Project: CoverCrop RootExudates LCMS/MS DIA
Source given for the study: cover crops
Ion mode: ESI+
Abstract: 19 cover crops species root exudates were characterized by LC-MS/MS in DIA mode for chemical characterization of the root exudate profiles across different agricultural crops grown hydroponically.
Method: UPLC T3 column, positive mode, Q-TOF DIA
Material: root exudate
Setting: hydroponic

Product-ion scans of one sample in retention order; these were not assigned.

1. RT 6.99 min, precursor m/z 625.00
83.0859	16
84.0814	16
100.1122	49
114.0917	17
143.1176	33
149.0235	9
207.0662	10
219.1020	8
222.1286	12
225.1964	100
226.1994	15
236.1440	8
250.1585	8
252.1750	10
254.1904	23
256.2055	10
262.1589	8
266.1917	23
268.2064	57
269.2101	12
270.2207	14
272.2376	56
273.2396	10
274.2526	9
279.0945	8
280.2061	27
282.2209	18
284.2375	69
285.2400	14
286.2527	36
296.2383	15
298.2527	11
445.1868	19
466.2448	18
466.7473	8
469.2516	8

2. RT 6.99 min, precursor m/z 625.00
83.0861	17
84.0816	14
91.0542	11
100.1124	57
114.0916	23
135.0803	11
143.1175	35
149.0240	12
201.0475	13
207.0660	14
222.1283	14
225.1967	100
226.1992	15
252.1747	13
254.1907	35
256.2058	13
260.2375	11
265.1094	11
266.1921	36
268.2062	73
269.2101	16
270.2216	22
272.2375	78
273.2406	14
274.2534	12
279.0945	14
280.2065	39
282.2212	28
284.2371	99
285.2403	20
286.2527	54
296.2372	24
298.2527	20
445.1874	24
466.2446	14
491.2654	14

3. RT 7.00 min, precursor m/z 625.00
83.0857	10
91.0545	11
100.1124	35
114.0918	22
135.0803	12
143.1177	21
149.0238	12
194.1543	11
201.0464	13
207.0648	15
222.1276	12
225.1964	54
252.1742	14
254.1906	36
256.2059	14
265.1072	12
266.1923	35
268.2061	68
269.2084	13
270.2208	20
272.2378	78
273.2408	15
274.2536	14
279.0947	15
280.2067	42
282.2215	27
284.2375	100
285.2398	22
286.2528	56
287.2566	11
294.2230	12
296.2381	25
298.2523	20
333.2522	13
445.1881	17
491.2642	15

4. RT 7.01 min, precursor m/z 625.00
84.9602	11
91.0543	12
100.1122	20
114.0916	24
135.0805	12
149.0243	14
201.0476	13
207.0657	17
225.1963	25
252.1746	15
254.1908	29
256.2066	17
260.2377	12
262.1601	11
265.1085	12
266.1915	35
268.2065	59
269.2095	11
270.2213	23
272.2374	79
273.2408	15
274.2537	18
279.0950	13
280.2067	45
282.2218	32
284.2371	100
285.2399	21
286.2531	62
287.2570	11
294.2227	12
296.2374	25
298.2532	24
333.2515	11
471.1989	11
491.2620	13
579.3707	11

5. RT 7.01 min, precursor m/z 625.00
84.9602	11
91.0548	13
100.1127	13
105.0702	11
114.0915	22
135.0811	11
149.0242	12
201.0471	15
207.0660	17
219.1748	14
252.1758	19
254.1917	28
256.2063	15
260.2374	11
262.1599	14
265.1102	14
266.1926	36
268.2063	53
269.2106	11
270.2222	23
272.2382	73
273.2411	14
274.2539	20
279.0963	16
280.2071	44
282.2218	40
284.2374	100
285.2404	22
286.2532	66
287.2574	13
296.2388	24
298.2532	24
413.1246	11
471.1995	29
491.2661	17
579.3699	11

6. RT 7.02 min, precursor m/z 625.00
84.9597	11
91.0543	12
105.0706	11
114.0915	23
115.0547	11
119.0863	12
149.0239	14
201.0471	18
207.0658	18
219.1746	18
252.1754	23
254.1907	25
256.2065	15
260.2380	13
262.1598	16
265.1084	13
266.1917	33
268.2066	55
270.2226	24
272.2379	76
273.2415	15
274.2545	20
279.0942	16
280.2067	46
282.2219	52
283.2259	11
284.2373	100
285.2406	21
286.2531	78
287.2567	14
294.2221	13
296.2377	26
298.2532	26
471.1993	46
491.2632	17
579.3728	13

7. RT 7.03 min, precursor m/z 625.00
91.0549	15
114.0920	24
116.0712	21
149.0245	15
201.0473	13
207.0663	18
219.1748	15
252.1748	27
254.1911	28
256.2062	13
260.2373	13
262.1597	18
266.1919	36
268.2067	57
270.2219	17
270.2399	28
272.2379	79
273.2412	13
274.2539	18
279.0946	14
280.2066	52
282.2222	53
283.2251	13
284.2373	100
285.2401	21
286.2532	82
287.2559	17
296.2382	27
298.2525	28
471.1993	51
472.2014	13
485.2408	13
488.2586	28
488.7607	13
491.2637	16
579.3696	15

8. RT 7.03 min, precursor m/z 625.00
91.0550	14
114.0919	22
116.0706	63
149.0239	13
201.0476	14
207.0668	17
252.1757	27
254.1911	28
256.2063	13
262.1603	13
265.1111	15
266.1916	37
268.2065	55
270.2405	100
271.2443	17
272.2379	72
273.2411	14
274.2536	15
278.1911	14
279.0942	14
280.2064	49
282.2218	44
284.2375	96
285.2412	20
286.2533	79
287.2569	15
296.2372	27
298.2529	27
330.2644	42
429.1884	15
471.2000	34
485.2425	14
488.2586	44
488.7605	18
491.2629	16
579.3705	13

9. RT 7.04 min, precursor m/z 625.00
91.0549	9
114.0918	13
116.0709	66
135.0806	8
201.0471	9
207.0664	11
252.1755	14
254.1906	16
256.2054	8
265.1104	9
266.1920	21
268.2064	37
270.2423	100
271.2455	16
272.2383	46
273.2400	8
274.2539	9
278.1911	13
279.0942	8
280.2061	27
282.2220	23
284.2374	56
285.2405	11
286.2531	44
287.2570	9
296.2375	17
298.2529	17
330.2648	49
331.1881	8
331.2667	9
429.1887	13
471.2001	12
488.2586	30
488.7603	13
491.2653	11
579.3677	9

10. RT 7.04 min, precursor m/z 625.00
91.0548	8
114.0914	10
116.0709	60
117.0719	7
135.0806	7
201.0464	8
207.0665	9
240.2330	8
252.1752	11
254.1907	14
256.2068	8
265.1092	7
266.1919	20
268.2064	32
270.2421	100
271.2449	17
272.2383	38
273.2409	8
274.2530	7
278.1902	12
279.0955	7
280.2064	23
282.2216	20
284.2373	46
285.2418	10
286.2532	35
294.2228	7
296.2373	14
298.2534	17
330.2644	48
331.2683	9
400.1744	9
429.1890	15
488.2590	20
488.7615	8
491.2626	8

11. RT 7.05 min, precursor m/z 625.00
114.0916	12
116.0709	50
135.0813	9
201.0485	8
207.0661	10
240.2328	100
241.2357	17
248.1440	9
252.1756	11
254.1911	16
256.2058	9
266.1917	24
268.2067	35
269.2094	8
270.2414	82
271.2459	13
272.2381	40
273.2413	8
274.2532	9
278.1905	12
279.0934	8
280.2063	24
282.2221	20
284.2374	49
285.2406	10
286.2532	37
294.2228	8
296.2383	17
298.2527	18
330.2642	37
400.1742	11
423.2891	12
429.1889	22
445.2702	16
488.2577	11
491.2640	9

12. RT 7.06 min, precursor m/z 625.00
114.0919	2
116.0705	5
206.0461	5
240.2326	100
241.2360	17
248.1434	3
254.1913	3
256.2061	2
266.1919	5
268.2064	7
270.2404	10
272.2378	7
274.2539	2
280.2068	5
282.2213	5
284.2374	10
285.2414	2
286.2531	7
296.2374	4
298.2530	4
330.2650	4
423.2886	12
424.2924	3
429.1885	5
445.2705	14
446.2734	3
461.2405	2

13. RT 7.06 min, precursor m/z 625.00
183.1744	3
206.0460	10
240.2327	100
241.2355	15
241.2494	2
248.1431	2
266.1919	3
268.2063	4
270.2376	3
272.2376	5
274.2529	2
280.2061	3
282.2218	3
284.2375	7
286.2531	6
296.2378	3
298.2529	3
307.2726	4
423.2889	26
424.2917	6
429.1885	3
445.2704	27
446.2740	6
447.2639	3
461.2395	3

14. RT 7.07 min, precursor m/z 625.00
183.1744	2
206.0462	6
240.2330	100
241.2361	16
272.2377	2
284.2374	3
286.2531	2
307.2722	2
423.2888	18
424.2918	4
445.2705	17
446.2737	4

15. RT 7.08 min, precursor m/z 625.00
206.0461	4
240.2331	100
241.2370	16
284.2376	2
423.2887	12
424.2919	3
445.2704	11
446.2734	2

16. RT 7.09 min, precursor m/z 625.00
114.0915	3
206.0465	4
240.2323	100
241.2357	17
252.1756	3
254.1901	4
265.1085	2
266.1912	6
268.2060	8
270.2216	4
272.2373	8
274.2535	3
280.2057	7
282.2213	6
284.2370	13
285.2404	3
286.2529	12
287.2574	2
294.2223	2
296.2375	5
298.2531	6
421.3461	5
423.2878	10
439.3574	10
440.3601	3
445.2702	10
453.3324	4
499.3380	4
508.2870	3
510.2709	8
510.7726	4
513.2755	3
581.3402	35
582.3433	10
597.3124	3
597.3769	3

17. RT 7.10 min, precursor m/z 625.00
114.0921	8
222.1287	8
240.2328	100
241.2357	16
252.1766	8
254.1908	10
256.2061	7
266.1923	16
268.2065	23
270.2223	10
272.2380	23
274.2530	8
280.2063	18
282.2221	17
284.2374	34
285.2404	7
286.2531	38
287.2575	8
296.2370	11
298.2532	17
421.3461	14
423.2888	9
439.3575	25
440.3611	8
445.2698	9
453.3327	10
499.3374	10
508.2889	8
510.2725	15
510.7727	7
513.2758	6
529.2040	7
581.3411	83
582.3444	24
597.3140	8
597.3778	9

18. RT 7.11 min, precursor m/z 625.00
114.0912	14
222.1283	25
236.1431	13
240.2329	75
252.1750	14
254.1911	18
256.2062	16
266.1920	30
268.2066	49
270.2218	22
272.2378	43
274.2535	17
279.0930	12
280.2067	40
282.2219	33
284.2374	68
285.2411	12
286.2534	89
287.2560	16
294.2218	12
296.2380	23
298.2537	40
309.1315	14
335.1844	16
421.3455	17
439.3567	32
499.3394	12
508.2882	11
510.2736	18
513.2777	14
515.2259	34
529.2051	11
560.2469	13
581.3408	100
582.3447	30
597.3781	13

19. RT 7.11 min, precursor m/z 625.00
91.0547	14
114.0917	17
137.0603	18
222.1279	32
236.1430	19
240.2325	29
250.1603	13
252.1743	14
254.1912	20
256.2062	17
266.1914	27
268.2065	45
270.2221	23
272.2378	48
274.2535	18
280.2068	42
282.2218	32
284.2378	74
285.2412	13
286.2534	100
287.2564	20
294.2221	18
296.2371	25
298.2533	42
309.1306	16
335.1831	39
429.1892	19
439.3578	17
515.2261	56
516.2314	15
560.2467	15
565.1909	16
581.3401	48
582.3429	15
583.2730	15
587.1732	19

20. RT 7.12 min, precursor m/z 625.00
91.0549	14
114.0918	16
137.0603	30
201.0476	13
221.1194	17
222.1277	31
236.1436	27
250.1595	17
254.1910	17
256.2064	16
266.1911	24
268.2061	43
270.2218	22
272.2373	41
274.2535	16
279.0938	14
280.2062	38
282.2220	31
284.2371	65
285.2409	13
286.2528	100
287.2567	20
294.2218	21
296.2378	26
298.2529	46
309.1312	14
335.1835	64
429.1886	27
515.2253	55
516.2321	15
535.2905	14
560.2485	14
565.1906	19
581.3412	18
583.2731	18
587.1727	21

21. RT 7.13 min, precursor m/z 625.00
91.0543	13
114.0916	16
119.0855	12
137.0598	30
201.0474	13
207.0654	13
221.1194	19
222.1282	30
236.1434	29
250.1598	20
252.1750	12
254.1908	18
256.2068	16
265.1076	13
266.1912	22
268.2062	46
270.2224	20
272.2372	39
274.2531	16
279.0940	13
280.2065	36
282.2219	30
284.2373	61
286.2532	100
287.2558	19
294.2211	18
296.2375	25
298.2526	47
335.1832	67
336.1865	12
429.1889	27
515.2257	39
535.2926	14
560.2488	12
565.1909	13
587.1732	15

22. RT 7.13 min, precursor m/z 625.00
91.0547	13
114.0916	15
137.0597	23
149.0238	12
201.0469	13
207.0646	13
221.1202	18
222.1275	24
235.1349	12
236.1430	27
240.1747	12
250.1588	21
254.1911	19
256.2062	14
265.1078	13
266.1909	20
268.2061	45
270.2207	21
272.2371	38
274.2531	15
279.0952	13
280.2064	37
282.2212	28
284.2373	58
286.2529	100
287.2565	19
292.2072	12
294.2217	18
296.2368	23
298.2528	50
335.1834	49
429.1893	19
515.2265	21
532.2842	21
535.2883	15
560.2485	12

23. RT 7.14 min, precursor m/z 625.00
91.0542	13
114.0916	18
149.0236	13
207.0654	14
221.1195	15
222.1273	18
235.1353	15
236.1435	25
240.1750	13
250.1594	31
252.1742	15
254.1903	19
256.2058	20
265.1074	15
266.1915	28
268.2065	47
270.2214	22
272.2368	39
274.2527	18
279.0939	15
280.2061	38
282.2219	32
284.2370	61
285.2404	13
286.2529	100
287.2563	21
292.2062	14
294.2213	18
296.2374	25
298.2527	53
335.1834	27
529.2645	16
532.2844	49
532.7856	22
535.2889	14
560.2496	14

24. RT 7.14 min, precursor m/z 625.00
91.0546	12
114.0918	17
201.0469	14
207.0657	15
222.1262	13
235.1352	15
236.1429	16
240.1750	14
250.1598	34
252.1751	20
254.1909	23
256.2061	19
262.1579	12
265.1076	13
266.1911	30
268.2059	42
270.2227	24
272.2368	38
274.2529	19
279.0944	14
280.2061	40
282.2214	37
284.2375	61
285.2406	12
286.2528	100
287.2569	20
292.2073	18
294.2209	17
296.2374	24
298.2528	53
300.2679	12
395.1686	14
529.2652	16
532.2841	52
532.7861	27
535.2911	19

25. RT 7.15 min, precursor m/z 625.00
91.0547	12
114.0920	18
201.0468	13
207.0659	14
235.1352	15
236.1425	12
240.1750	13
250.1594	35
252.1749	21
254.1911	30
256.2055	16
262.1587	13
265.1082	13
266.1911	28
268.2061	42
270.2210	21
272.2373	35
274.2534	20
279.0940	13
280.2067	45
282.2217	40
284.2369	62
286.2531	100
287.2554	21
292.2061	16
294.2213	16
296.2376	26
298.2534	53
299.2566	11
300.2677	12
395.1667	17
532.2838	41
532.7869	21
533.2853	13
535.2891	18
589.2632	15

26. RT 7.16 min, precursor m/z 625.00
91.0543	13
114.0916	15
201.0465	14
207.0659	12
235.1358	14
250.1593	30
252.1749	18
254.1912	40
256.2060	13
262.1586	13
265.1084	11
266.1915	27
268.2065	42
270.2205	20
272.2373	35
274.2529	18
279.0939	13
280.2060	44
282.2220	41
284.2373	61
285.2402	12
286.2531	100
287.2566	19
292.2060	13
294.2218	17
296.2383	30
296.3314	53
297.3344	11
298.2528	55
299.2560	11
300.2691	13
395.1675	23
532.2829	24
532.7863	11
535.2904	16
589.2629	15

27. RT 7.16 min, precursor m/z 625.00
72.0808	11
91.0543	4
114.0916	6
146.0603	4
201.0474	5
207.0663	4
235.1355	4
250.1595	8
252.1747	5
254.1907	15
265.1090	4
266.1910	8
268.2065	15
270.2212	7
272.2373	11
274.2538	6
279.0933	4
280.2060	14
282.2220	13
284.2371	20
286.2533	33
287.2559	6
292.2067	4
294.2227	5
296.2378	11
296.3316	100
297.3347	22
298.2531	19
299.2575	4
300.2676	4
313.3581	22
314.3611	4
395.1681	7
532.2849	4
535.2904	5
556.2748	4

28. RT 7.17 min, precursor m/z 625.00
72.0813	12
91.0547	2
114.0922	3
201.0476	2
250.1593	3
252.1748	2
254.1909	7
266.1920	4
268.2064	8
270.2215	3
272.2379	5
274.2541	3
279.0947	2
280.2063	7
282.2221	6
284.2371	9
286.2534	16
287.2568	3
294.2216	3
296.2379	6
296.3317	100
297.3354	23
298.2533	10
298.3391	2
313.3583	22
314.3613	4
395.1682	2
556.2770	2

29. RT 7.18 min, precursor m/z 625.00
72.0810	12
114.0919	2
250.1586	2
254.1909	5
266.1918	3
268.2064	7
270.2210	3
272.2372	4
274.2546	3
280.2064	6
282.2223	5
284.2372	8
286.2530	13
287.2564	3
294.2217	2
296.2383	4
296.3314	100
297.3347	22
298.2536	9
298.3383	2
313.3581	23
314.3610	5

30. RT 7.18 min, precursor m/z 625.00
72.0811	12
114.0918	3
201.0474	2
250.1589	3
254.1902	4
266.1915	3
268.2064	7
270.2217	3
272.2375	5
274.2525	3
279.0944	2
280.2062	6
282.2221	6
284.2373	10
286.2527	15
287.2560	3
294.2216	3
296.2376	4
296.3313	100
297.3348	22
298.2532	10
313.3576	22
314.3622	4
353.1567	3
554.2972	3
557.2972	2
559.2510	2
573.2300	2
592.2517	2

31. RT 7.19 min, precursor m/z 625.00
72.0810	12
91.0548	3
114.0919	3
201.0473	3
214.2533	7
236.1432	3
250.1599	4
254.1910	4
256.2062	3
266.1917	5
268.2059	11
270.2213	4
272.2377	7
274.2529	4
279.0936	3
280.2056	8
282.2210	7
284.2368	12
286.2529	22
287.2566	5
294.2211	4
296.2370	6
296.3312	100
297.3347	22
298.2530	16
299.2560	3
313.3581	23
314.3607	4
331.1526	4
353.1566	6
554.2968	8
554.8000	4
557.2981	3
559.2520	8
560.2532	3
592.2518	3

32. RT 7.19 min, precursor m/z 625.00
72.0809	12
91.0545	4
114.0920	5
201.0464	5
214.2534	23
250.1594	6
254.1908	6
256.2062	5
266.1909	8
268.2059	15
270.2217	6
272.2377	11
274.2532	8
279.0933	4
280.2061	14
282.2214	11
284.2369	19
286.2531	38
287.2563	7
294.2219	6
296.2373	10
296.3311	100
297.3348	21
298.2529	23
299.2575	5
313.3578	24
331.1523	10
353.1580	10
489.3027	5
554.2971	15
554.7983	8
557.3015	5
559.2511	18
560.2547	7
570.2562	6
573.2857	4

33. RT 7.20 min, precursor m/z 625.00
72.0813	13
114.0914	9
146.0607	7
201.0471	8
214.2533	50
250.1607	9
254.1912	10
256.2061	8
266.1913	13
268.2063	21
270.2226	10
272.2374	16
274.2534	12
279.0942	8
280.2063	21
282.2216	17
284.2369	26
286.2534	63
287.2563	12
294.2216	9
296.2376	18
296.3316	100
297.3347	20
298.2531	36
299.2580	8
313.3579	21
331.1523	22
353.1573	11
425.2029	9
489.3041	8
554.2976	19
554.7997	10
557.3007	8
559.2521	29
560.2563	10
570.2567	14

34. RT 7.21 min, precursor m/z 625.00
72.0808	12
91.0542	10
114.0917	12
146.0609	10
201.0463	13
207.0659	11
214.2534	73
254.1907	14
256.2056	13
266.1914	20
268.2057	27
270.2216	15
272.2371	23
274.2534	19
279.0936	11
280.2065	33
282.2213	23
284.2365	39
286.2532	100
287.2568	18
294.2222	13
296.2369	28
296.3310	89
297.3344	18
298.2530	56
299.2566	11
300.2674	12
313.3584	21
331.1521	35
425.2003	13
519.1824	10
554.2974	16
557.3002	10
559.2512	31
560.2555	10
570.2556	19

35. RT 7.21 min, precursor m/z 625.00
91.0548	11
114.0919	14
201.0462	10
207.0661	12
214.2535	53
254.1903	16
256.2059	17
262.1587	10
266.1919	22
268.2063	27
270.2210	14
272.2376	24
274.2536	18
279.0943	12
279.1339	17
280.2064	34
282.2219	25
284.2370	41
286.2530	100
287.2568	19
292.2067	10
294.2218	13
296.2373	29
296.3314	59
297.3347	12
298.2531	68
299.2561	13
300.2681	15
313.3575	12
331.1529	27
513.2668	16
519.1840	12
557.3005	11
559.2538	16
570.2581	12
607.3121	10

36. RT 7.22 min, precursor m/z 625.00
91.0544	11
114.0917	13
146.0602	12
201.0468	12
207.0662	11
214.2532	31
243.1127	13
254.1909	21
256.2057	18
259.1079	14
266.1918	21
268.2062	32
270.2218	16
272.2370	23
274.2530	16
279.0929	11
279.1334	60
280.2059	33
282.2214	23
284.2366	42
286.2530	100
287.2559	20
294.2213	14
296.2375	24
296.3315	41
298.2532	77
299.2564	16
300.2679	19
329.1844	16
331.1522	16
423.3612	12
424.1881	14
441.3723	15
513.2668	25
607.3127	38
608.3155	13

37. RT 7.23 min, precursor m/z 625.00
146.0603	15
243.1136	24
245.1282	12
254.1904	19
256.2059	12
259.1089	26
266.1920	13
268.2062	26
272.2375	15
279.1342	100
280.1382	16
280.2061	27
282.2222	17
284.2376	29
286.2533	68
287.2562	14
296.2381	14
296.3318	21
298.2531	52
300.2692	14
329.1866	27
367.1664	11
396.1917	12
423.3622	58
424.1873	25
424.3659	17
441.3729	69
442.3765	21
491.2397	15
513.2661	18
599.3939	32
600.3973	12
601.3006	12
607.3126	67
608.3159	25
617.4037	14

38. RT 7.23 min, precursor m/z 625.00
146.0607	11
203.1795	7
243.1130	16
245.1280	8
254.1911	11
259.1078	17
268.2067	13
279.1343	71
280.1376	11
280.2055	12
282.2224	8
284.2373	14
286.2531	31
287.2566	7
296.3320	7
298.2533	24
299.1838	9
329.1861	19
367.1653	7
396.1915	9
405.3521	12
423.3622	81
424.1871	19
424.3660	26
441.3725	100
442.3759	31
491.2396	12
581.3831	11
599.3939	48
600.3978	18
601.3005	8
605.4405	8
607.3130	47
608.3159	17
617.4036	19
618.4073	8

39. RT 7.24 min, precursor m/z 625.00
146.0604	6
147.0656	5
163.0607	5
203.1797	7
217.1950	5
243.1133	10
254.1902	6
259.1082	9
268.2063	7
279.1343	40
280.1378	6
280.2065	6
282.2225	5
284.2375	7
286.2531	17
298.2534	12
299.1833	8
305.0883	5
309.1183	5
329.1859	10
396.1914	5
405.3521	11
423.3620	78
424.1874	11
424.3658	23
441.3726	100
442.3758	31
491.2402	8
581.3830	10
599.3942	46
600.3975	18
605.4406	8
607.3125	27
608.3159	9
617.4044	21
618.4091	8

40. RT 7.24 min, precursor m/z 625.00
147.0657	4
163.0601	5
203.1797	7
217.1949	5
243.1130	6
254.1911	5
259.1080	6
268.2060	5
279.1343	26
280.2068	5
282.2220	4
284.2373	5
286.2531	14
298.2534	10
299.1830	9
305.0885	5
309.1180	6
323.0974	5
329.1859	7
405.3517	11
423.3622	76
424.1873	7
424.3654	24
441.3727	100
442.3762	31
443.3797	4
459.3829	5
491.2395	6
581.3834	10
599.3942	49
600.3975	18
605.4408	9
607.3124	17
608.3163	6
617.4041	21
618.4083	8
